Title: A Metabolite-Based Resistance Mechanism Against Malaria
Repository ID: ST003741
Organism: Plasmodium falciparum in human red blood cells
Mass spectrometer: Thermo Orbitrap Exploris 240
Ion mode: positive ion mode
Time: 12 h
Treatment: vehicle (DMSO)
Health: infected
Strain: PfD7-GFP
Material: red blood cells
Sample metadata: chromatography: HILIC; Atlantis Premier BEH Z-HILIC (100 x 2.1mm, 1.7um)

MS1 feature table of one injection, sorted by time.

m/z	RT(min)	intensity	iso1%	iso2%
840.3873	12.96	9.8e4	-	-
889.7036	12.96	7.2e4	-	-
841.7778	12.98	1.1e5	-	-
461.2711	12.98	1.0e5	-	-
843.6678	12.98	1.0e5	-	-
70.0649	12.98	9.9e4	-	-
298.0963	12.98	9.8e4	-	-
892.0576	12.98	9.8e4	-	-
796.1032	12.98	9.4e4	-	-
189.1593	12.98	8.9e4	-	-
221.0764	12.98	7.5e4	-	-
798.9978	12.98	6.6e4	-	-
495.1007	13.00	2.6e5	-	-
842.7201	13.00	1.3e5	-	-
374.3007	13.00	1.0e5	-	-
893.1165	13.00	7.5e4	-	-
757.5506	13.00	7.5e4	-	-
239.1056	13.01	3.6e5	-	-
614.6805	13.01	1.9e5	65	-
324.0585	13.01	1.3e5	-	-
260.0526	13.01	1.2e5	-	-
889.7637	13.01	1.1e5	-	-
344.0653	13.01	1.0e5	-	-
838.8856	13.01	7.8e4	-	-
846.7209	13.03	1.3e5	-	-
796.1576	13.03	8.2e4	-	-
338.1194	13.03	6.8e4	-	-
796.8941	13.04	2.6e5	-	-
647.2299	13.04	1.6e5	-	-
896.7023	13.04	1.2e5	-	-
759.5008	13.04	1.1e5	-	-
840.3327	13.04	6.9e4	-	-
797.0001	13.06	5.2e5	-	-
797.2635	13.06	3.3e5	-	-
890.5281	13.06	2.6e5	-	-
893.2928	13.06	1.5e5	-	-
799.2097	13.06	1.3e5	-	-
721.3821	13.06	1.1e5	-	-
469.1886	13.06	9.4e4	-	-
175.1055	13.06	8.7e4	-	-
